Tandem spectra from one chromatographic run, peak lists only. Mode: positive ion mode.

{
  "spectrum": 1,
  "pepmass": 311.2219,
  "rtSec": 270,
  "peaks": [[81.0724, 479], [109.0675, 423], [109.1045, 458], [111.0799, 444], [149.1014, 507], [156.1792, 507], [175.0784, 409], [189.1230, 458], [211.1610, 733], [223.0255, 585], [256.0314, 423], [273.0842, 437], [275.1930, 641], [279.0589, 507], [293.1426, 535], [293.1752, 458], [293.2093, 1000], [294.2152, 627]]
}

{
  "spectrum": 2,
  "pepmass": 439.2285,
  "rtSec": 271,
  "peaks": [[113.0423, 293], [123.0360, 318], [125.0754, 263], [135.0449, 247], [205.0688, 278], [215.0994, 313], [233.0534, 247], [235.1361, 348], [249.1384, 288], [275.0827, 252], [281.1773, 379], [307.2075, 338], [381.1127, 359], [399.0762, 293], [404.2729, 414], [423.2644, 616], [437.2366, 333], [439.2247, 1000]]
}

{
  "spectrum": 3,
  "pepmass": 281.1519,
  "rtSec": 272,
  "peaks": [[95.0771, 891], [98.0659, 491], [107.0881, 400], [111.0784, 600], [181.0659, 482], [185.0899, 373], [193.1146, 409], [211.0758, 1000], [211.1151, 528], [214.9887, 582], [225.0964, 964], [238.9967, 491], [241.0609, 546], [247.2357, 918], [265.1536, 382], [265.2249, 955], [271.0671, 482], [279.2013, 382]]
}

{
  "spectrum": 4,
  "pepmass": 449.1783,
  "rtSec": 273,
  "peaks": [[139.1202, 167], [203.1290, 191], [229.0631, 175], [241.1806, 152], [243.1528, 183], [245.1388, 175], [251.0847, 167], [279.1263, 217], [322.9908, 165], [339.2306, 191], [387.2003, 152], [399.2076, 183], [430.2484, 358], [431.2172, 217], [446.0621, 147], [447.2070, 271], [447.2368, 351], [449.1812, 1000]]
}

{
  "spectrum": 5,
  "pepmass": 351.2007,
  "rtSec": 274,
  "peaks": [[93.0726, 480], [95.0859, 339], [109.1008, 488], [179.1120, 457], [181.0882, 362], [211.0853, 362], [211.1104, 378], [231.1730, 386], [231.2209, 606], [259.1684, 362], [276.1934, 370], [291.1093, 528], [306.1587, 544], [314.2169, 654], [317.1942, 362], [323.1265, 402], [349.1479, 370], [349.2400, 1000]]
}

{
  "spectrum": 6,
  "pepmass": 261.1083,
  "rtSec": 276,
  "peaks": [[107.0846, 42], [125.0683, 29], [159.1110, 50], [163.1161, 36], [171.0676, 52], [184.1864, 28], [187.0968, 29], [207.1355, 45], [225.1273, 33], [227.1752, 30], [237.0486, 30], [253.0433, 26], [261.1063, 1000]]
}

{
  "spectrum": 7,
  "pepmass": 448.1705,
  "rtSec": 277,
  "peaks": [[119.0729, 171], [149.0265, 461], [149.0569, 1000], [149.1362, 274], [155.1021, 184], [157.0200, 190], [193.0722, 190], [193.0915, 233], [209.1270, 192], [237.0769, 417], [249.1357, 187], [311.1765, 171], [358.2417, 160], [385.1222, 182], [428.1368, 182], [429.2155, 233], [429.2654, 201], [430.2308, 314]]
}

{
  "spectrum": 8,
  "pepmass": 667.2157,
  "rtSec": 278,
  "peaks": [[227.1143, 114], [229.0323, 132], [243.0446, 114], [323.1477, 109], [337.0604, 167], [337.0998, 475], [338.1018, 269], [349.2089, 149], [351.2097, 266], [352.2204, 248], [353.0294, 390], [353.0983, 1000], [354.1045, 422], [365.1286, 130], [389.0943, 116], [452.2632, 124], [548.2970, 124], [665.3292, 116]]
}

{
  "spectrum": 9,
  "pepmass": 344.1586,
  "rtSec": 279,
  "peaks": [[105.0123, 40], [105.0366, 180], [109.1043, 34], [146.8984, 36], [163.0723, 1000], [164.0457, 37], [164.0795, 154], [165.0811, 84], [166.0748, 31], [178.1303, 32], [197.0737, 31], [240.2312, 32], [291.1988, 41], [311.2241, 31], [313.2036, 46], [323.1274, 35], [324.1982, 37], [324.2567, 37]]
}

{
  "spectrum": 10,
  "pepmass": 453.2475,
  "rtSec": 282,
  "peaks": [[99.0824, 282], [121.1030, 303], [125.1344, 307], [163.1100, 466], [211.0817, 248], [226.1230, 437], [233.0677, 1000], [234.0828, 273], [261.1126, 357], [265.1297, 408], [283.0790, 277], [297.2221, 244], [335.1909, 244], [360.1441, 235], [421.2517, 349], [425.2696, 336], [451.2259, 492], [451.2679, 719]]
}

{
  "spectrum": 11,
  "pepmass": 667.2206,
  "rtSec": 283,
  "peaks": [[209.0483, 87], [335.1848, 265], [336.1975, 114], [337.0353, 97], [337.1010, 773], [338.1067, 344], [339.2169, 87], [349.2134, 107], [353.0208, 191], [353.1038, 1000], [353.1686, 206], [353.1978, 156], [354.0616, 106], [354.1041, 230], [355.1828, 87], [467.1507, 102], [609.2673, 142], [665.3296, 149]]
}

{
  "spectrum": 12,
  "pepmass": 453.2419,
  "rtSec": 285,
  "peaks": [[93.0690, 75], [97.0674, 60], [99.0763, 64], [149.0612, 68], [183.0857, 72], [183.1017, 57], [217.1609, 50], [241.0675, 75], [255.1781, 51], [268.1492, 48], [319.1913, 50], [395.2667, 49], [433.2028, 46], [436.3272, 63], [438.2345, 66], [451.1760, 71], [451.2682, 115], [453.2420, 1000]]
}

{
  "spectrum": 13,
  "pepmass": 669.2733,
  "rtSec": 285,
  "peaks": [[121.1040, 187], [161.1312, 219], [209.0892, 174], [224.1754, 180], [227.1323, 363], [256.0798, 183], [256.1526, 212], [303.1727, 183], [325.0861, 212], [337.1006, 254], [489.2018, 235], [540.2836, 222], [550.2185, 212], [554.2189, 215], [565.3849, 183], [609.2439, 415], [667.3231, 260], [669.2789, 1000]]
}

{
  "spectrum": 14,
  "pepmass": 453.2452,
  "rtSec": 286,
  "peaks": [[109.1059, 85], [149.0573, 146], [163.1106, 99], [187.0749, 112], [203.1394, 118], [223.0547, 90], [233.0583, 92], [241.1385, 88], [261.1498, 85], [271.0744, 112], [275.1425, 146], [289.1158, 112], [297.1007, 96], [436.2525, 94], [437.3188, 107], [451.2112, 247], [451.2668, 136], [453.2470, 1000]]
}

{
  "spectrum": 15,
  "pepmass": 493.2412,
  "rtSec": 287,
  "peaks": [[93.0727, 101], [99.0471, 98], [166.0992, 126], [189.0843, 119], [224.1358, 117], [249.0975, 168], [269.0753, 101], [277.1208, 107], [279.1573, 100], [291.1992, 128], [333.1559, 98], [338.0766, 98], [364.2416, 103], [369.2090, 98], [477.2724, 115], [491.2524, 273], [491.3008, 285], [493.2409, 1000]]
}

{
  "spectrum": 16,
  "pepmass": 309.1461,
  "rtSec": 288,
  "peaks": [[91.0520, 479], [93.0691, 341], [99.0429, 313], [117.0695, 281], [161.0609, 401], [162.0687, 1000], [171.0705, 336], [171.0902, 290], [176.0824, 350], [189.1049, 447], [191.1050, 452], [219.2040, 318], [235.0780, 382], [239.0921, 318], [263.1930, 355], [277.0850, 323], [291.1906, 415], [307.1933, 438]]
}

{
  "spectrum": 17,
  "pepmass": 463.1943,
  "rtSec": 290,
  "peaks": [[97.0632, 281], [149.0536, 340], [153.0135, 379], [171.0951, 325], [191.1456, 281], [212.0304, 384], [227.1277, 399], [243.0872, 497], [256.1513, 261], [267.0527, 296], [273.1684, 414], [295.1994, 296], [312.0842, 266], [347.2327, 325], [354.2190, 345], [361.1462, 261], [443.2482, 1000], [461.1998, 487]]
}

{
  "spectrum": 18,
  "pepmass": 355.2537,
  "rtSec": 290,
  "peaks": [[97.1006, 169], [151.1525, 143], [161.1378, 228], [170.1031, 121], [192.1039, 143], [213.1043, 141], [231.0243, 163], [295.0206, 143], [318.2136, 143], [320.2206, 141], [321.1648, 155], [321.2477, 219], [332.1465, 143], [335.1928, 174], [337.1839, 171], [353.1819, 242], [353.2202, 520], [355.2512, 1000]]
}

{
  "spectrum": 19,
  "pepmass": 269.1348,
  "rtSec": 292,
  "peaks": [[97.1055, 1000], [105.0343, 731], [157.0952, 519], [183.1243, 846], [184.0680, 826], [189.1314, 942], [192.0902, 634], [209.1485, 769], [212.0881, 769], [227.0652, 250], [233.1957, 846], [237.0585, 961], [251.1871, 519]]
}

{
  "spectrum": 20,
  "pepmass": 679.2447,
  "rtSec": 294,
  "peaks": [[267.2007, 25], [333.1919, 37], [335.1411, 35], [335.1902, 45], [337.1029, 698], [337.1656, 34], [338.0961, 58], [339.1074, 30], [349.2043, 39], [355.2505, 27], [365.1305, 1000], [365.2079, 41], [366.0873, 30], [366.1315, 200], [367.1448, 47], [597.9468, 44], [676.3572, 30], [677.3655, 69]]
}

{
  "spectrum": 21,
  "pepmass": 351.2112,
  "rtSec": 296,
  "peaks": [[127.0234, 744], [133.0980, 793], [163.1118, 610], [167.0796, 769], [169.1211, 647], [177.1063, 1000], [221.0830, 598], [237.1647, 683], [257.0678, 598], [269.1552, 537], [273.1090, 549], [315.1782, 695], [333.2736, 537], [334.1978, 695], [335.1974, 622], [335.2489, 585], [349.1922, 902], [349.2397, 707]]
}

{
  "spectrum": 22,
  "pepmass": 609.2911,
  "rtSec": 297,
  "peaks": [[142.0766, 311], [163.0740, 321], [199.0645, 321], [209.0799, 283], [237.0849, 321], [252.1209, 349], [265.1490, 283], [296.1705, 349], [316.1180, 363], [337.0591, 344], [337.1033, 538], [365.1274, 283], [371.1912, 288], [371.2186, 363], [376.0398, 283], [435.1969, 462], [571.3249, 769], [609.2849, 1000]]
}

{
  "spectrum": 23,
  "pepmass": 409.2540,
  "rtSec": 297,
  "peaks": [[133.0885, 441], [139.0602, 560], [157.0888, 475], [187.1011, 449], [217.0581, 627], [224.1417, 644], [233.0755, 1000], [236.1097, 458], [239.0915, 458], [248.1305, 627], [277.1882, 492], [339.1819, 407], [371.1849, 432], [375.2459, 415], [392.2199, 746], [393.2296, 441], [407.1984, 984], [407.2363, 924]]
}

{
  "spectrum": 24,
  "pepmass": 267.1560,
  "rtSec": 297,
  "peaks": [[144.1441, 731], [207.1794, 597], [209.0543, 627], [209.1571, 687], [210.0891, 582], [217.0369, 836], [241.1624, 567], [249.0982, 1000], [249.1452, 716], [249.1762, 567], [251.1686, 925], [251.2092, 478], [265.1319, 746]]
}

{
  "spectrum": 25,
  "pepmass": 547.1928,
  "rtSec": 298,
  "peaks": [[177.1561, 61], [233.0798, 186], [241.1649, 64], [267.1334, 48], [269.1766, 55], [281.1955, 53], [293.1269, 53], [319.0910, 49], [321.1652, 48], [322.2056, 50], [337.0526, 97], [337.1047, 1000], [338.0997, 196], [338.1233, 121], [373.2426, 53], [511.2834, 69], [545.2507, 58], [545.3017, 62]]
}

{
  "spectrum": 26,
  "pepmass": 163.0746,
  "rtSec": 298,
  "peaks": [[105.0190, 156], [105.0373, 518], [106.0405, 125], [163.0725, 1000]]
}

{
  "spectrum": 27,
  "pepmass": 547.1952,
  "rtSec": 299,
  "peaks": [[91.0532, 40], [115.0912, 44], [121.0558, 46], [153.0820, 40], [173.1277, 48], [184.9400, 43], [189.1124, 46], [191.0968, 41], [233.0779, 229], [285.0333, 38], [307.1577, 42], [337.1031, 1000], [338.0977, 200], [509.3241, 44], [529.1934, 67], [544.3066, 48], [545.2971, 76], [545.3642, 47]]
}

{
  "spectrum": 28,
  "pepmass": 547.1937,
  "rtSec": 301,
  "peaks": [[143.0595, 41], [182.0581, 36], [199.0397, 47], [211.1289, 58], [217.1144, 45], [221.0236, 47], [233.0442, 63], [233.0779, 135], [234.0804, 96], [261.0980, 37], [307.2001, 37], [337.1004, 1000], [338.0990, 120], [339.2413, 62], [369.2392, 37], [387.2427, 52], [493.3272, 51], [545.3610, 66]]
}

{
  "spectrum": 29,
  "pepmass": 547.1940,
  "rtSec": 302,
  "peaks": [[111.0193, 74], [227.1232, 100], [229.0320, 69], [229.9316, 65], [233.0792, 383], [337.0570, 118], [337.1027, 1000], [338.1081, 182], [359.2355, 118], [371.2525, 67], [387.2363, 254], [388.2382, 62], [511.2827, 70], [528.3404, 60], [529.3426, 111], [530.3118, 74], [545.2752, 118], [545.3237, 63]]
}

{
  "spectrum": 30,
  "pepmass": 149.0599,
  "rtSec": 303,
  "peaks": [[105.0344, 435], [149.0572, 1000]]
}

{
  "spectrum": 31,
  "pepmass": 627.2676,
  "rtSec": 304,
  "peaks": [[89.0554, 395], [136.0769, 349], [213.1187, 1000], [227.0515, 523], [227.1188, 558], [248.1662, 349], [267.0503, 390], [292.1330, 430], [315.2233, 337], [435.0912, 535], [439.1696, 640], [440.1639, 698], [458.1772, 453], [467.2615, 372], [509.1617, 332], [565.1611, 343], [594.3855, 378], [625.2944, 390]]
}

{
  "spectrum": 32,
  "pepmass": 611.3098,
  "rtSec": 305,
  "peaks": [[93.0703, 134], [125.0859, 102], [223.0912, 88], [228.9077, 94], [230.2435, 79], [291.1629, 88], [295.2260, 78], [305.2028, 113], [337.1037, 182], [341.0750, 78], [361.1360, 81], [365.1245, 177], [414.1834, 95], [544.2750, 105], [595.3934, 91], [609.2841, 107], [609.3136, 91], [611.3033, 1000]]
}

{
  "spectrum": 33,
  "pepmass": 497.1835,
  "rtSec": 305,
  "peaks": [[106.1222, 528], [109.0470, 592], [127.1141, 456], [131.0864, 744], [149.1007, 720], [189.1085, 624], [233.0791, 720], [238.1431, 520], [261.0891, 768], [261.1116, 1000], [263.2350, 560], [266.1604, 504], [375.1161, 464], [375.2786, 512], [381.1085, 520], [479.3103, 472], [495.1791, 568], [495.2596, 512]]
}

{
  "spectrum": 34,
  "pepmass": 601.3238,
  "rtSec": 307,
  "peaks": [[123.0775, 140], [171.0966, 122], [189.1137, 197], [227.1213, 454], [261.1003, 236], [325.2154, 128], [333.1790, 141], [337.2208, 150], [365.1358, 542], [397.2324, 482], [413.2179, 613], [414.2142, 284], [415.1789, 137], [415.2186, 121], [565.2575, 130], [583.3150, 1000], [584.3362, 205], [599.2870, 161]]
}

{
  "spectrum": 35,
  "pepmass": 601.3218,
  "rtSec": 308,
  "peaks": [[93.0743, 230], [160.9909, 243], [171.0958, 383], [227.1301, 712], [241.0719, 265], [245.1238, 284], [261.1106, 364], [337.0995, 310], [365.1077, 607], [365.1390, 923], [397.2146, 307], [413.2104, 342], [414.2007, 240], [415.2106, 284], [583.3221, 735], [598.3149, 1000], [599.2966, 575], [599.3551, 268]]
}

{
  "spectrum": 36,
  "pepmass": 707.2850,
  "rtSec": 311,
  "peaks": [[163.0748, 76], [177.1301, 72], [182.0607, 68], [336.2695, 66], [337.1015, 92], [341.2297, 70], [345.1747, 80], [365.0622, 121], [365.0936, 205], [365.1347, 1000], [365.1851, 94], [366.1413, 246], [368.2224, 96], [391.2046, 84], [415.2256, 66], [538.3089, 73], [591.2635, 80], [705.3651, 104]]
}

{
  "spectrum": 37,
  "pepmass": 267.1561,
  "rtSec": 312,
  "peaks": [[107.0929, 224], [125.0959, 241], [161.1409, 231], [163.1525, 166], [203.1520, 176], [210.0873, 255], [210.1132, 221], [227.2501, 124], [231.1404, 100], [248.2208, 183], [249.0726, 114], [250.1358, 176], [251.1502, 159], [251.8293, 38], [267.1548, 1000]]
}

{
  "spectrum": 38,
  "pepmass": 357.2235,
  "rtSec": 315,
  "peaks": [[93.0749, 276], [121.0253, 219], [163.0758, 1000], [175.0830, 264], [177.0550, 297], [177.0871, 260], [179.0686, 736], [184.0998, 228], [195.1449, 301], [236.1610, 232], [238.1451, 248], [239.1930, 215], [249.1022, 264], [279.1997, 207], [305.2115, 305], [320.2354, 264], [335.2291, 224], [355.2785, 573]]
}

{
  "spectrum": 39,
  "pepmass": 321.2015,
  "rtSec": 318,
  "peaks": [[221.1286, 126], [225.1381, 144], [227.0966, 196], [238.9836, 101], [253.2525, 175], [286.1623, 132], [287.1415, 153], [296.3256, 123], [301.0890, 126], [301.2735, 104], [303.2552, 144], [304.1548, 224], [304.1988, 218], [319.1870, 110], [319.2350, 126], [319.2624, 120], [319.2986, 773], [321.1993, 1000]]
}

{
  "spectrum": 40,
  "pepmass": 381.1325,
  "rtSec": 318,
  "peaks": [[151.0977, 506], [155.1058, 800], [159.0646, 753], [197.0629, 788], [209.0903, 565], [209.1267, 565], [224.1638, 447], [253.0504, 753], [261.1197, 447], [281.1235, 459], [281.1589, 577], [303.1577, 577], [345.1805, 424], [345.2418, 424], [347.1727, 459], [359.1505, 1000], [364.2171, 518], [369.2118, 553]]
}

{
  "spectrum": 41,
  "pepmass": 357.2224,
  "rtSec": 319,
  "peaks": [[99.0497, 103], [99.0820, 109], [121.0313, 124], [122.1073, 103], [163.0732, 312], [167.1427, 131], [175.0899, 107], [179.0718, 170], [184.1255, 114], [190.1164, 109], [213.0761, 102], [223.1359, 103], [279.2425, 144], [292.2357, 136], [304.1515, 135], [313.2487, 98], [355.2849, 186], [357.2262, 1000]]
}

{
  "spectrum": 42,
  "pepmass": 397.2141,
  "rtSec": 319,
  "peaks": [[138.8441, 614], [143.1034, 710], [167.1084, 843], [185.1164, 602], [187.1416, 687], [195.1270, 675], [211.1401, 578], [226.1882, 759], [230.0835, 879], [231.1215, 651], [235.1217, 638], [236.1266, 771], [288.1463, 566], [346.0918, 614], [371.2131, 687], [381.2664, 675], [395.1750, 1000], [395.3379, 891]]
}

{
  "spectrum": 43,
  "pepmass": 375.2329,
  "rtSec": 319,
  "peaks": [[111.0852, 276], [149.0598, 514], [155.1038, 284], [163.0780, 477], [164.0822, 210], [171.1166, 210], [185.1131, 296], [213.1143, 313], [214.0980, 189], [214.1243, 259], [231.1183, 1000], [269.1491, 206], [339.2668, 189], [343.1479, 173], [349.1158, 198], [355.2517, 169], [357.2116, 379], [359.2118, 173]]
}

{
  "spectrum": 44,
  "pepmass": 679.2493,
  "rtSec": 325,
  "peaks": [[335.1558, 22], [337.1040, 372], [338.1090, 100], [344.3142, 29], [362.3210, 65], [363.1704, 24], [363.3250, 30], [364.1827, 26], [365.1330, 1000], [366.1358, 238], [367.1450, 48], [367.1649, 42], [367.2015, 53], [523.2450, 21], [599.3437, 30], [677.4229, 23]]
}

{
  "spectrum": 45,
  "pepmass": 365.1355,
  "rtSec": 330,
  "peaks": [[91.0554, 37], [105.0167, 37], [110.0454, 38], [144.9849, 30], [183.1052, 31], [193.0906, 27], [205.0297, 27], [243.0986, 44], [244.1797, 35], [249.0278, 27], [259.1898, 36], [331.2458, 37], [343.1350, 25], [346.2564, 31], [349.2132, 25], [363.1866, 63], [363.2161, 42], [365.1301, 1000]]
}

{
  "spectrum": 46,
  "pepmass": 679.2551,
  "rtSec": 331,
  "peaks": [[337.0314, 29], [337.1019, 626], [338.1087, 133], [365.1336, 1000], [366.0986, 44], [366.1390, 192], [367.1468, 43], [367.2494, 20]]
}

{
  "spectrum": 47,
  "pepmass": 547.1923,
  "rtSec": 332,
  "peaks": [[133.9772, 26], [189.1665, 27], [233.0732, 117], [234.0537, 25], [234.0814, 65], [266.1857, 27], [330.8854, 24], [337.1031, 1000], [337.2268, 45], [338.0241, 28], [338.1003, 168], [375.1763, 44], [485.2556, 25], [507.1849, 27], [512.3043, 26], [527.3222, 27], [545.2910, 56], [545.3614, 46]]
}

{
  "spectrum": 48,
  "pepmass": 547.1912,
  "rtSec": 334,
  "peaks": [[119.0854, 38], [137.0976, 44], [199.1477, 45], [221.1182, 32], [233.0389, 32], [233.0778, 144], [336.9879, 56], [337.1034, 1000], [337.2343, 53], [338.0398, 37], [338.1071, 234], [339.1056, 54], [374.2235, 33], [385.3061, 40], [528.3540, 41], [544.2573, 33], [545.2985, 79], [545.3587, 69]]
}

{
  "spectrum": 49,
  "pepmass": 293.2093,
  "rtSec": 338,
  "peaks": [[95.0469, 57], [95.0678, 62], [107.0910, 60], [152.1101, 67], [167.0660, 61], [171.1116, 62], [199.1494, 75], [223.1277, 107], [225.1413, 63], [247.2114, 59], [259.2059, 55], [267.0407, 76], [275.1520, 117], [275.1927, 102], [276.2034, 80], [277.2261, 98], [291.2131, 75], [293.2076, 1000]]
}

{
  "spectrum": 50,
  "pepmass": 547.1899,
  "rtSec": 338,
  "peaks": [[103.0410, 35], [125.0640, 36], [187.1006, 34], [212.1352, 29], [232.0942, 30], [233.0768, 68], [277.1838, 32], [297.1825, 29], [336.7036, 33], [337.1037, 1000], [337.2316, 50], [338.0929, 171], [339.0995, 45], [355.2647, 31], [393.1361, 29], [529.3240, 39], [545.2014, 29], [545.3273, 107]]
}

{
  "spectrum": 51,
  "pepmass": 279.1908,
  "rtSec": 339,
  "peaks": [[121.0435, 137], [121.1043, 385], [124.0803, 89], [133.1056, 175], [141.1326, 108], [151.1471, 110], [153.0742, 167], [165.0806, 134], [175.1104, 188], [189.1657, 134], [191.0916, 102], [203.9855, 126], [252.2110, 191], [261.1796, 137], [261.2103, 105], [263.0709, 124], [263.1979, 108], [279.1880, 1000]]
}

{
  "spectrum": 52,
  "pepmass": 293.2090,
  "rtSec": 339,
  "peaks": [[109.0680, 151], [135.0972, 160], [141.0913, 118], [151.1124, 160], [163.0761, 118], [177.1270, 227], [191.0882, 98], [195.1340, 102], [209.1189, 147], [239.1787, 140], [247.0945, 114], [274.2010, 100], [275.1942, 294], [276.2004, 102], [277.2168, 187], [291.1148, 134], [291.1922, 176], [293.2051, 1000]]
}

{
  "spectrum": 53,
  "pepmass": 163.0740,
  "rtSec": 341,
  "peaks": [[105.0334, 1000], [163.0715, 557]]
}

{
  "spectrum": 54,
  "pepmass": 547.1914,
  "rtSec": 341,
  "peaks": [[97.0978, 35], [217.0564, 29], [233.0193, 34], [233.0734, 242], [249.1518, 31], [256.2390, 62], [267.0630, 29], [285.2377, 30], [291.1999, 47], [293.1835, 38], [295.1901, 36], [311.2052, 29], [337.1038, 1000], [338.0989, 121], [339.1126, 37], [545.1504, 37], [545.2999, 64], [545.3535, 113]]
}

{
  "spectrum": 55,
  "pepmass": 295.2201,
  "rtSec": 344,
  "peaks": [[93.0741, 229], [138.0540, 114], [140.1150, 104], [154.0990, 84], [163.1098, 98], [179.1224, 112], [207.1714, 118], [225.1167, 157], [235.1520, 84], [241.1959, 98], [247.1744, 80], [255.2237, 88], [277.2084, 100], [279.2299, 303], [280.1939, 82], [293.1427, 98], [293.1990, 102], [295.2231, 1000]]
}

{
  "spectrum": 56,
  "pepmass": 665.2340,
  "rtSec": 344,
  "peaks": [[208.0915, 21], [337.1042, 461], [338.1072, 46], [351.1173, 1000], [352.1233, 195], [353.1394, 21], [353.1870, 23], [355.1352, 29], [365.1188, 30], [371.1945, 46], [477.2494, 23]]
}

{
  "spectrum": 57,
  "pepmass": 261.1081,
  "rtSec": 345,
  "peaks": [[123.1223, 52], [135.1207, 41], [205.0914, 42], [215.0579, 80], [229.0324, 62], [261.1050, 1000]]
}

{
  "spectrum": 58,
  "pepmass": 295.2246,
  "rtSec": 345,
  "peaks": [[95.0912, 157], [141.1234, 151], [159.1169, 145], [165.0946, 174], [165.1619, 148], [167.0938, 157], [182.1099, 171], [185.1501, 199], [187.1522, 162], [193.1518, 165], [215.1751, 182], [219.0106, 148], [233.2221, 160], [243.1640, 145], [277.1715, 296], [277.2145, 225], [279.2262, 405], [295.2223, 1000]]
}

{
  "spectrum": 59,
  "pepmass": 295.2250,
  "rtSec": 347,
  "peaks": [[91.0492, 254], [95.0864, 265], [97.1064, 265], [115.1007, 254], [121.1002, 303], [125.1015, 362], [137.0934, 297], [169.1594, 233], [187.1084, 351], [241.2098, 308], [261.2321, 303], [273.0538, 276], [277.1687, 243], [277.1978, 578], [278.2115, 449], [279.1681, 357], [279.2004, 400], [293.2026, 1000]]
}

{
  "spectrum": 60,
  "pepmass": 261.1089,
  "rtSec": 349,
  "peaks": [[126.1013, 33], [143.1077, 51], [147.0909, 48], [160.9159, 33], [209.1493, 64], [244.0724, 31], [261.1090, 1000]]
}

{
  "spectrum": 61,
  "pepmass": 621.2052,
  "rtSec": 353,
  "peaks": [[149.0462, 155], [173.1246, 141], [227.1220, 164], [241.1434, 143], [245.1234, 141], [281.1266, 236], [281.1753, 159], [293.1912, 150], [307.1429, 175], [307.2253, 211], [333.1332, 195], [336.2438, 150], [337.0958, 1000], [338.1125, 166], [349.1850, 166], [418.2505, 173], [473.2404, 168], [600.4218, 159]]
}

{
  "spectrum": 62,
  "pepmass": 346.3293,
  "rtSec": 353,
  "peaks": [[163.0713, 133], [164.0794, 134], [165.0806, 77], [195.0444, 43], [225.1808, 41], [235.0317, 82], [266.2856, 44], [280.2731, 39], [291.0981, 56], [291.2704, 45], [298.2097, 41], [298.2907, 74], [307.0242, 60], [309.1443, 61], [310.3022, 87], [311.3127, 54], [328.2906, 84], [346.3263, 1000]]
}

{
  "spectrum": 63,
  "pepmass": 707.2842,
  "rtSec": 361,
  "peaks": [[183.0790, 42], [228.1322, 51], [244.1522, 41], [245.1030, 43], [245.1964, 47], [303.1277, 43], [337.0531, 47], [337.0836, 53], [347.1025, 41], [365.0728, 149], [365.1296, 1000], [365.2174, 48], [366.0703, 39], [366.1362, 118], [379.1184, 44], [391.2263, 45], [449.1882, 44], [704.3600, 58]]
}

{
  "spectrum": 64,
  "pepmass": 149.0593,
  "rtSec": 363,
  "peaks": [[105.0353, 165], [149.0592, 1000]]
}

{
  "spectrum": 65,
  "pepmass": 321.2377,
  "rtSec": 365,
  "peaks": [[97.1074, 141], [111.1197, 107], [124.0481, 105], [125.0964, 83], [193.1502, 93], [245.2466, 38], [263.2398, 183], [281.2476, 167], [297.1735, 48], [305.2714, 107], [317.0280, 81], [321.2356, 1000]]
}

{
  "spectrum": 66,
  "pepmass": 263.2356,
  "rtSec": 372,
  "peaks": [[93.0687, 118], [94.0761, 103], [95.0661, 127], [95.0836, 105], [113.0938, 113], [123.1227, 129], [135.1087, 71], [141.1344, 63], [142.1340, 84], [161.1051, 97], [163.1394, 106], [175.1465, 198], [193.1528, 74], [209.2225, 137], [245.2184, 185], [245.2444, 68], [246.2212, 196], [263.2325, 1000]]
}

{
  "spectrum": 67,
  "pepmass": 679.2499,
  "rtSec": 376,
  "peaks": [[89.0678, 20], [121.0649, 27], [133.0879, 29], [177.1102, 55], [291.2304, 51], [337.1007, 389], [338.1033, 55], [365.1317, 1000], [366.1365, 159], [367.1401, 36], [368.1399, 23], [381.1335, 29], [407.1922, 32], [495.2553, 29], [677.4047, 36], [677.4453, 32]]
}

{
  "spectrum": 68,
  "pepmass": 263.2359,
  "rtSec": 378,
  "peaks": [[109.1015, 217], [121.0883, 213], [123.1162, 197], [133.0873, 273], [151.1548, 217], [155.1024, 253], [163.1524, 257], [174.0991, 209], [181.1290, 157], [219.1974, 48], [223.0495, 137], [226.2069, 221], [226.2584, 205], [245.1752, 149], [245.2207, 197], [246.2239, 245], [260.1145, 149], [263.2326, 1000]]
}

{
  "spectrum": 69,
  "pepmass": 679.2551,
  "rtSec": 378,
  "peaks": [[177.1069, 26], [211.1721, 22], [337.0257, 26], [337.1006, 397], [338.1090, 99], [365.1344, 1000], [366.1368, 233], [382.1391, 20], [672.3929, 23], [677.3811, 23], [677.4331, 59]]
}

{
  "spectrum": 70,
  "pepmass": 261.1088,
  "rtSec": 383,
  "peaks": [[181.1587, 90], [261.1092, 1000]]
}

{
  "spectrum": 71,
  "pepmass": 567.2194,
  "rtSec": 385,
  "peaks": [[87.0458, 116], [109.1008, 200], [151.0914, 95], [183.1364, 110], [233.0462, 132], [241.2210, 147], [268.1258, 110], [269.1160, 115], [282.0924, 110], [337.1613, 99], [347.1052, 161], [367.1211, 105], [371.2049, 95], [383.1833, 124], [445.1801, 105], [551.2780, 124], [565.3365, 257], [567.2122, 1000]]
}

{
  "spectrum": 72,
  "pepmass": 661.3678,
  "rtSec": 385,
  "peaks": [[133.0871, 21], [319.2246, 46], [365.1319, 1000], [365.2322, 27], [366.1354, 191], [367.1526, 27]]
}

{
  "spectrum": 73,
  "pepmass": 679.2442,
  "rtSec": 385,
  "peaks": [[133.0914, 67], [337.0996, 413], [338.0898, 91], [338.1162, 81], [365.1364, 1000], [366.0984, 33], [366.1398, 251], [367.1400, 41], [371.2048, 57], [379.1122, 35], [379.1520, 130], [380.1630, 97], [385.1763, 42], [498.3553, 44], [659.4252, 30], [661.4561, 39], [662.4626, 42], [677.4459, 156]]
}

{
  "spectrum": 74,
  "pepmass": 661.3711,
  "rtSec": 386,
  "peaks": [[177.0565, 25], [187.1504, 24], [319.2207, 33], [337.0563, 38], [337.0975, 32], [363.2415, 30], [365.0469, 37], [365.1320, 1000], [366.1401, 274], [367.1342, 47], [459.2749, 29], [481.3456, 24], [641.4274, 31], [641.5190, 29], [658.5063, 63], [659.4377, 44], [659.5216, 62], [661.3658, 42]]
}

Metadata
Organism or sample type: Homo sapiens
MS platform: maXis
Method: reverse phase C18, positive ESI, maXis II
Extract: 80% methanol
Clinical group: deceased
Treatment: decomposition of donor body outdoors
Material: skin swab
Project: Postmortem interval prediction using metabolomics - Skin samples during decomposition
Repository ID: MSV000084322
